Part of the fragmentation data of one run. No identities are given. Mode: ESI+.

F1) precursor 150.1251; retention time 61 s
92.9005 12, 106.0626 19, 116.9275 9, 119.0720 18, 120.0815 56, 125.0812 11, 132.0764 10, 134.0951 38, 134.9393 14, 135.1030 100, 135.1613 6, 135.8355 5, 136.1035 37, 136.9348 6, 150.1274 17

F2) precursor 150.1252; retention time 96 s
91.0530 9, 91.0796 5, 106.0641 12, 107.0689 8, 116.9341 7, 118.0645 11, 119.0744 4, 120.0816 25, 132.0766 8, 134.0966 66, 134.9418 5, 134.9626 3, 135.1048 100, 136.0770 7, 136.1080 24, 137.1354 6

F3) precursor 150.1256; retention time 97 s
103.0563 17, 105.0723 18, 106.0610 14, 110.9585 9, 116.9297 12, 116.9749 9, 120.0822 16, 122.0923 17, 122.1517 6, 134.0965 100, 134.9371 15, 135.0666 6, 135.1036 99, 136.1058 33, 150.1296 50

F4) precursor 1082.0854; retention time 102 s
117.0503 15, 144.0797 57, 145.0875 16, 155.0676 9, 161.1078 100, 162.1148 16, 817.6089 9, 860.5536 8, 886.1252 17, 1006.7962 17, 1060.5261 9, 1061.1678 5

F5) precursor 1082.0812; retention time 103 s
72.9825 19, 144.0804 60, 157.0889 17, 161.1055 100, 162.1021 5, 162.9724 5, 367.2481 15, 566.6140 7, 788.6371 17, 839.5661 13, 922.0630 8, 943.9592 10, 1062.9249 6

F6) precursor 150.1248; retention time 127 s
94.0803 11, 95.0577 8, 97.9571 11, 105.0684 6, 106.0643 11, 108.0774 7, 116.9306 10, 118.0625 8, 120.0813 21, 121.0852 10, 122.0903 4, 132.0813 10, 134.0942 36, 134.9430 12, 135.1042 100, 136.1097 11, 136.1700 9, 137.1145 10

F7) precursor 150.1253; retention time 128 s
94.0744 13, 106.0621 8, 116.9298 7, 120.0471 11, 120.0830 17, 121.0851 8, 133.9795 15, 134.0970 45, 134.8678 10, 134.9441 14, 135.1027 100, 136.1079 26, 148.1165 9, 150.1287 24

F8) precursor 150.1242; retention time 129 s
89.0586 15, 104.0609 22, 104.9031 11, 106.0805 14, 107.0831 5, 120.0816 100, 120.1583 5, 120.9537 14, 132.0788 19, 133.0894 20, 134.0960 58, 135.1029 86, 135.1730 12, 136.1100 12

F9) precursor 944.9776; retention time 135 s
283.1206 100, 321.1362 96, 780.5596 68, 833.7061 55

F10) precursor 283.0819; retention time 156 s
98.0713 10, 101.0599 12, 119.0396 11, 136.0306 9, 136.0619 100, 136.1002 6, 137.0398 7, 137.0624 11, 139.1095 9, 149.1306 8, 152.9486 10, 188.9177 7, 191.0766 10, 195.9073 8, 206.0522 12, 208.9390 9, 211.9589 14, 213.9279 10, 216.8721 10, 217.0040 13, 219.9397 10, 221.8743 12, 222.0225 7, 225.1322 6, 225.9900 10, 226.1187 11, 227.0204 9, 231.9374 9, 239.8878 17, 242.8995 15, 243.9521 12, 244.9509 12, 265.1096 7, 265.9365 9, 271.9088 7, 281.1018 7

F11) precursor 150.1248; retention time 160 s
94.0745 7, 108.0803 11, 119.0745 7, 119.0984 11, 120.0807 30, 121.0877 10, 122.0177 9, 132.0826 9, 134.0970 31, 134.1201 9, 134.9396 6, 135.1039 100, 136.1046 22, 137.1425 3, 148.1190 6, 150.1287 33

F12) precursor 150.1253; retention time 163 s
91.0512 10, 93.0696 9, 94.0765 6, 98.9682 6, 104.0015 9, 106.0642 5, 117.0547 7, 118.0645 6, 120.0802 23, 121.0840 9, 132.0836 9, 134.0970 62, 134.9442 5, 135.1040 100, 136.1096 15, 150.1282 23

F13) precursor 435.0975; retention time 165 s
101.0720 17, 112.0536 11, 120.0887 21, 136.0627 100, 137.0679 19, 155.1149 13, 170.0422 11, 193.0820 7, 200.9987 12, 201.1229 13, 216.0834 18, 217.0893 21, 223.0945 37, 235.0944 17, 251.0816 11, 257.0898 15, 257.1505 17, 265.1066 13, 265.8816 11, 292.9332 16, 299.0580 17, 321.8362 19, 329.9050 16, 332.0775 10, 332.2661 9, 334.4062 21, 338.3849 13, 352.8505 13, 366.8676 14, 371.0343 14, 380.3460 20, 380.4159 16, 396.6952 17, 410.7262 17, 416.9163 11, 418.1485 19

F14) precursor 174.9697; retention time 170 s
96.9355 18, 110.9713 16, 116.9329 13, 118.9399 16, 120.9461 20, 132.0653 21, 134.9443 18, 135.9403 18, 138.9509 34, 139.9566 16, 140.9489 13, 140.9655 23, 141.1238 5, 148.9462 14, 155.9017 17, 156.9618 47, 157.9572 18, 158.9707 15, 168.9230 17, 168.9618 20, 174.9733 100

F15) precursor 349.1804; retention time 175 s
122.0728 15, 129.1007 20, 136.9748 10, 139.0322 20, 139.0486 17, 158.1136 14, 168.0085 11, 193.0406 19, 207.9652 23, 214.9716 17, 224.8429 13, 227.0746 21, 234.0368 16, 239.9467 17, 249.8470 21, 255.9361 19, 258.1185 18, 260.9109 18, 261.0234 16, 263.8800 19, 266.2560 16, 268.8952 16, 271.8436 19, 272.1751 17, 276.0930 12, 279.8889 23, 282.8433 12, 291.1268 12, 298.8894 14, 311.8714 13, 320.0145 10, 323.9534 19, 328.1976 12, 328.9082 14, 346.2240 13, 349.1855 100

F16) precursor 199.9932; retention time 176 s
96.9375 12, 101.9492 29, 104.9461 13, 110.9734 10, 113.9641 11, 120.9515 14, 122.9510 37, 136.9352 15, 138.9525 100, 139.9536 11, 140.9592 52, 142.9526 10, 150.9518 23, 152.9530 15, 156.9397 11, 156.9624 21, 157.9610 11, 158.9741 12, 167.9957 14, 168.9256 10, 168.9644 14, 174.9740 15, 175.9711 8, 176.9802 14, 192.9798 13, 194.9033 6

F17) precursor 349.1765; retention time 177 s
110.0740 100, 119.0725 91, 154.9838 80, 164.9223 83, 172.1118 100, 173.1342 88, 173.9916 77, 184.0696 65, 201.0018 80, 223.1008 30, 225.1715 83, 228.9260 73, 235.1344 49, 237.1069 97, 239.8730 71, 246.9334 73, 247.8004 73, 252.1205 49, 252.9617 29, 253.1137 42, 257.1380 56, 257.9045 79, 260.9176 61, 263.0242 91, 272.9212 29, 291.1678 70, 291.9018 80, 295.9175 59, 308.8670 94, 333.1522 35, 336.8823 64, 346.7096 33

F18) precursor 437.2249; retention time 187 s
129.1089 55, 164.9989 76, 195.0839 64, 206.0325 54, 212.1360 64, 234.9420 46, 235.0976 78, 240.9899 71, 245.0105 51, 249.0518 62, 260.2042 67, 262.9305 68, 292.1158 78, 295.9310 58, 300.1467 92, 315.9122 100, 316.0997 59, 323.2303 54, 328.0607 100, 332.1031 60, 338.1362 63, 339.1983 53, 343.8655 58, 344.9144 68, 345.8576 63, 347.1876 53, 348.8620 63, 360.2348 49, 362.4025 82, 366.9097 54, 376.3783 82, 384.2023 63, 416.8556 75, 430.8390 51

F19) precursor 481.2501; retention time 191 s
110.0693 66, 131.0835 87, 141.0999 65, 162.0869 99, 169.1322 59, 195.1002 81, 207.0675 65, 239.1269 79, 271.1151 76, 274.9990 81, 294.0163 74, 312.1520 100, 313.9055 71, 316.9559 74, 318.9467 54, 323.3727 66, 324.0567 100, 329.0448 94, 347.9808 79, 352.3006 87, 356.1286 78, 364.2149 82, 374.1954 81, 386.2131 84, 395.1067 57, 397.4164 94, 398.7068 62, 406.9270 82, 414.8296 72, 414.9026 63, 418.8278 93, 422.8615 78, 433.2290 71, 447.1749 51, 454.2900 82, 476.4980 68

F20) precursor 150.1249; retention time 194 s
66.8941 4, 93.0581 7, 106.0684 6, 107.0697 6, 109.0821 6, 117.0687 9, 119.0724 5, 120.0815 27, 121.0831 7, 122.0970 6, 123.9712 6, 132.0219 7, 132.0826 7, 134.0959 61, 135.1043 100, 136.1055 14, 137.1006 4, 140.9324 8, 148.1132 7, 150.1273 19

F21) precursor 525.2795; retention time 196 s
135.0112 92, 163.0793 100, 182.1303 85, 185.0886 68, 186.0890 52, 187.0704 66, 199.0705 59, 201.0889 61, 208.1258 65, 213.1253 54, 230.1557 54, 270.1266 54, 277.1076 72, 297.1678 59, 322.9294 70, 323.1905 76, 335.3674 70, 349.1069 56, 356.4106 59, 359.7963 82, 371.2180 65, 380.8621 56, 389.2151 54, 393.2421 77, 395.1741 52, 401.1070 58, 408.4543 59, 414.2303 92, 423.1974 66, 441.1648 77, 468.3101 82, 473.1808 63, 476.1335 72, 482.2763 68, 483.2733 56, 497.3482 77

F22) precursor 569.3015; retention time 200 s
104.1039 66, 119.0487 78, 130.0674 53, 133.0601 65, 138.0673 64, 139.0043 76, 175.1171 58, 199.1750 64, 212.1074 52, 213.1550 52, 217.0546 58, 243.1267 69, 245.0888 71, 260.0570 62, 310.1031 53, 315.1668 55, 320.0258 68, 321.0234 59, 322.1440 54, 330.1697 58, 347.1844 60, 349.1935 100, 357.1560 76, 357.2199 60, 369.1705 54, 373.0696 58, 383.8597 58, 390.2338 62, 404.2591 66, 406.0538 68, 410.9934 72, 451.2174 66, 474.2174 86, 500.7953 61, 521.7144 67, 543.7666 60

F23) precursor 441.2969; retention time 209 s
116.0714 41, 117.0743 22, 129.1022 10, 130.1104 9, 153.0622 15, 170.1333 13, 172.1066 16, 185.1651 100, 186.1667 13, 188.9510 10, 191.0688 12, 200.1393 11, 200.1816 14, 201.0074 11, 209.0748 12, 213.1585 48, 214.1687 14, 229.1573 45, 230.1586 14, 265.0648 10, 266.9214 9, 269.0423 11, 269.1403 11, 271.1519 9, 286.8743 10, 309.0489 9, 313.9382 14, 314.9193 17, 349.2043 16, 353.4194 15, 355.1013 10, 363.1343 10, 367.8522 17, 383.1618 9, 439.2123 14, 439.2492 10

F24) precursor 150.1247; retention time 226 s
52.8982 6, 91.0500 6, 93.0600 4, 104.0509 6, 104.9991 6, 105.0582 9, 106.0660 6, 107.0741 12, 108.0762 3, 117.0591 6, 118.9464 2, 118.9725 2, 120.0810 40, 120.1454 3, 120.9233 7, 121.0809 3, 122.0969 11, 132.0779 5, 134.0959 75, 134.1502 2, 134.8241 2, 135.1051 100, 136.1061 14, 137.1006 7, 137.1169 7

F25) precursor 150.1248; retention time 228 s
91.0550 4, 95.0713 7, 101.8920 3, 103.0525 4, 106.0634 9, 107.0744 12, 117.9284 4, 119.0680 4, 120.0807 36, 132.0790 6, 133.0850 7, 134.0967 56, 134.8356 4, 134.9350 8, 135.1046 100, 136.1074 35, 136.9864 6, 148.1118 7, 150.1284 19

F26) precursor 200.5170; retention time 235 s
96.9630 16, 97.9631 16, 101.9440 19, 105.0705 25, 111.0699 20, 115.0417 28, 118.9465 15, 121.9563 16, 122.9464 17, 123.1173 21, 134.9420 19, 138.9689 16, 140.1468 21, 140.9592 69, 142.9431 19, 142.9741 19, 143.0359 14, 150.0461 19, 150.9593 16, 150.9862 15, 152.9538 17, 154.9441 16, 156.9048 18, 157.1093 25, 158.9671 46, 159.9710 16, 162.9449 15, 163.9626 22, 165.0884 21, 168.9360 17, 168.9644 17, 171.1281 18, 173.9705 17, 175.0300 16, 176.9776 100, 193.1264 15

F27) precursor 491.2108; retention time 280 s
120.0562 16, 123.0424 19, 139.0090 17, 158.0188 14, 163.1153 21, 192.9165 17, 210.1266 19, 211.1028 16, 215.0508 17, 219.1060 21, 231.1266 18, 249.1056 22, 251.0569 15, 251.1925 18, 254.9219 15, 265.1071 16, 266.1159 18, 275.1716 15, 291.8884 20, 292.0925 15, 294.9292 15, 305.1431 15, 317.1591 15, 321.1624 16, 334.1304 18, 342.0454 16, 345.0148 25, 369.3694 15, 375.1866 14, 389.2005 15, 412.2895 14, 456.2493 15, 472.2900 14, 477.1951 15, 488.3021 100, 489.2962 92

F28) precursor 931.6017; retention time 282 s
148.0780 4, 250.0799 3, 337.2478 9, 350.0897 3, 390.1585 4, 412.2830 30, 412.3535 5, 413.2851 7, 414.2875 3, 427.2937 3, 429.8935 3, 430.2935 82, 431.2992 11, 432.2990 3, 443.1783 3, 445.9688 3, 448.3038 39, 449.3094 35, 450.3093 7, 452.2656 3, 466.2156 4, 466.3170 100, 466.3875 3, 467.2303 3, 467.3208 28, 468.3150 5, 470.3207 3, 488.2926 3, 489.2995 6, 504.2743 3, 510.2932 5, 513.2385 4, 519.2617 4, 845.1421 4, 912.3614 4, 931.6115 9

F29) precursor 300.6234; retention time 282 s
115.0203 34, 121.1006 33, 143.0930 33, 152.0812 33, 156.0186 35, 185.0969 33, 201.0948 36, 203.1489 32, 205.1251 35, 207.0943 37, 217.1158 36, 221.1963 32, 230.1319 40, 231.1461 36, 235.0274 34, 239.1767 32, 244.1308 100, 254.1404 37, 261.1489 34, 262.0856 39, 262.1422 32

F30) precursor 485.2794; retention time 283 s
111.0424 14, 137.0631 13, 138.0318 16, 189.1256 13, 210.1316 15, 223.1270 12, 235.1338 14, 249.1142 14, 253.1035 12, 269.0808 13, 269.1396 15, 276.1620 13, 295.1196 12, 321.2612 12, 327.2041 14, 337.2560 12, 338.2627 12, 369.2228 17, 381.3903 16, 384.6542 15, 412.2814 100, 413.2821 55, 414.2994 13, 415.3122 23, 423.2463 14, 423.2791 13, 424.2705 12, 428.4827 12, 430.2983 73, 431.2969 19, 432.3183 13, 448.3024 14, 449.3045 21, 469.5467 14, 483.2691 14, 485.2726 23

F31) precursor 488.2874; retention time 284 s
119.0465 43, 127.0392 35, 157.0197 29, 159.0864 49, 171.1004 32, 182.0959 29, 183.0721 34, 222.0469 46, 229.1581 31, 233.1096 47, 239.0724 34, 265.0650 31, 273.1451 44, 279.1309 29, 279.1541 52, 296.1095 30, 300.1265 46, 308.9162 33, 313.8644 42, 322.1154 49, 338.3124 35, 340.1414 43, 357.9651 44, 382.8661 29, 412.2855 38, 413.2595 81, 414.2679 75, 428.8344 32, 434.2751 36, 446.8484 34, 470.3012 100, 471.2404 44, 471.2856 81, 471.3148 44, 473.2125 31, 478.8268 34

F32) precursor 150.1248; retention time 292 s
91.0527 6, 93.0584 2, 94.0633 3, 105.0320 3, 105.0545 2, 105.0728 2, 106.0649 3, 107.0837 3, 108.0792 4, 110.0594 2, 115.0539 3, 117.0540 3, 117.0702 2, 118.0672 3, 119.0707 3, 120.0811 8, 122.0995 3, 134.0970 48, 134.9516 3, 135.1046 100, 135.8687 1, 136.1097 13, 137.0707 1, 137.1091 3, 137.1476 2, 138.0932 2, 143.8156 2, 148.1117 2

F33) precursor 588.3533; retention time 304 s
98.9762 7, 125.0038 7, 135.1202 11, 167.1482 11, 184.0734 100, 185.0825 7, 201.1259 15, 211.0650 7, 234.9879 6, 235.1344 6, 250.9683 6, 251.1260 8, 255.0901 7, 259.1108 8, 293.2122 8, 307.8220 8, 319.1893 5, 327.1639 6, 331.1862 6, 347.1507 7, 349.2712 8, 368.9484 8, 371.8895 6, 383.2084 8, 385.1667 9, 397.1715 6, 405.0634 6, 407.2011 6, 410.7953 6, 439.1531 6, 446.8647 8, 447.3528 8, 481.7310 6, 511.8196 6, 586.2774 6, 586.8510 7

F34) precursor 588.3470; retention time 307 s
97.0629 16, 104.1064 38, 124.0442 18, 175.0325 13, 179.0229 16, 179.1454 20, 184.0748 100, 193.0820 32, 207.0621 15, 211.0871 16, 211.1036 21, 227.1255 13, 235.0212 14, 245.1287 21, 261.1133 15, 265.0936 16, 276.9698 15, 277.1388 28, 281.1354 14, 287.7881 21, 332.2805 15, 335.2182 16, 342.9323 18, 350.2869 21, 405.3023 16, 407.1765 17, 419.8350 15, 421.2226 19, 422.1094 16, 424.0169 15, 426.1876 16, 441.2111 14, 444.5365 23, 530.2663 14, 586.8117 18, 588.3553 39

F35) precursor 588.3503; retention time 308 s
104.1067 12, 134.9998 12, 161.0173 13, 169.0860 11, 177.0844 10, 184.0731 100, 185.0753 15, 195.1006 12, 239.0905 10, 259.1267 11, 260.0533 10, 260.8981 10, 264.1355 12, 278.2234 12, 296.8389 9, 297.1305 9, 307.2146 11, 339.8877 12, 341.2797 9, 349.2598 10, 350.8609 12, 388.2778 11, 399.3557 12, 403.1428 13, 405.3054 20, 406.3072 10, 409.9564 10, 412.8831 11, 415.8566 10, 441.2323 10, 447.2347 13, 459.1822 15, 463.1954 10, 503.2800 10, 504.2743 12, 526.1367 10

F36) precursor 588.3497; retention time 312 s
132.0973 9, 145.1093 8, 173.0136 10, 180.9346 8, 184.0747 100, 185.0794 9, 186.0756 8, 193.1512 9, 195.1061 9, 198.0359 8, 214.9161 11, 221.1074 9, 238.1558 7, 243.1356 10, 253.9119 8, 257.1665 12, 258.1088 11, 271.1549 8, 279.0970 8, 285.0802 8, 289.2113 7, 340.1995 8, 356.1593 9, 358.4352 8, 363.1794 8, 379.1283 9, 386.1786 8, 394.2099 8, 398.1553 9, 405.2953 8, 410.2626 8, 430.8512 10, 477.4376 9, 478.2686 11, 487.2281 8, 571.3564 8

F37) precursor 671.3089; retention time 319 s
91.0532 99, 107.0834 65, 107.9687 67, 132.9864 56, 133.0989 48, 135.0068 58, 151.0717 80, 163.0541 57, 173.0948 67, 213.1692 70, 237.1251 63, 241.0393 52, 255.1471 70, 262.9272 54, 271.2206 71, 277.1754 61, 303.1261 100, 309.1746 68, 311.0882 65, 324.2114 54, 324.2508 70, 396.8817 47, 405.2715 51, 408.1974 48, 442.4998 90, 452.1260 57, 482.2288 65, 485.2665 70, 493.2960 49, 531.0004 81, 547.3403 76, 563.7860 66, 569.3711 65, 588.2834 54, 625.2670 70, 669.2910 58

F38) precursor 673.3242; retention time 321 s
54.0393 19, 107.0842 23, 119.0853 51, 121.1021 29, 123.1163 28, 129.0729 25, 133.1024 28, 145.0484 19, 145.1005 58, 147.1182 21, 149.1340 19, 159.1215 26, 161.1317 43, 163.0582 31, 173.1317 43, 176.1563 20, 186.1384 19, 187.1469 26, 189.1262 27, 192.1571 19, 213.1658 23, 215.1812 100, 216.1871 19, 229.1649 22, 229.1977 36, 239.1816 56, 240.1808 25, 257.1920 43, 258.1903 25, 275.2020 23, 308.2030 21, 323.8178 19, 349.2390 61, 350.2315 32, 356.6521 20, 629.3304 24

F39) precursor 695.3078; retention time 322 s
133.9822 41, 137.0915 41, 145.0520 45, 154.0908 46, 158.9660 45, 161.0604 46, 179.9911 49, 192.1433 52, 207.0969 40, 209.0835 41, 240.0118 36, 265.9568 51, 267.1069 41, 281.0960 42, 295.1172 39, 307.1592 41, 343.9878 39, 347.0879 36, 361.1084 40, 365.1205 43, 366.1078 48, 372.1744 45, 407.1934 46, 421.1376 49, 433.2347 45, 435.1589 51, 435.2793 49, 437.2330 64, 448.4820 41, 457.8319 39, 493.8450 58, 533.2664 100, 534.2739 40, 542.8758 42, 565.1722 38, 649.1497 55

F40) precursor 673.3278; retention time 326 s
107.0850 33, 119.0852 25, 129.0516 25, 133.1031 36, 135.0793 25, 145.0510 57, 145.0991 27, 147.1180 48, 149.1324 26, 159.0830 28, 159.1179 40, 161.1314 52, 163.0599 68, 163.1473 32, 164.0621 25, 173.1335 43, 185.1274 25, 193.1265 36, 199.1493 26, 213.1653 67, 215.1814 90, 217.1985 30, 229.1589 25, 229.1929 52, 231.1727 26, 239.1776 73, 240.1851 28, 241.1959 92, 257.1912 95, 259.2077 100, 260.2107 42, 277.2138 39, 333.2408 40, 349.2379 56, 351.2560 73, 352.2518 31

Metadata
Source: Acropora yongei
MS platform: maXis
Study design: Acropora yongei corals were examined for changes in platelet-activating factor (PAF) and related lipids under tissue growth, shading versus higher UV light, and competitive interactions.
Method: C18 UPLC, positive ESI, maXis Q-TOF
Material: coral tissue extract
Extract: 70% methanol
Study: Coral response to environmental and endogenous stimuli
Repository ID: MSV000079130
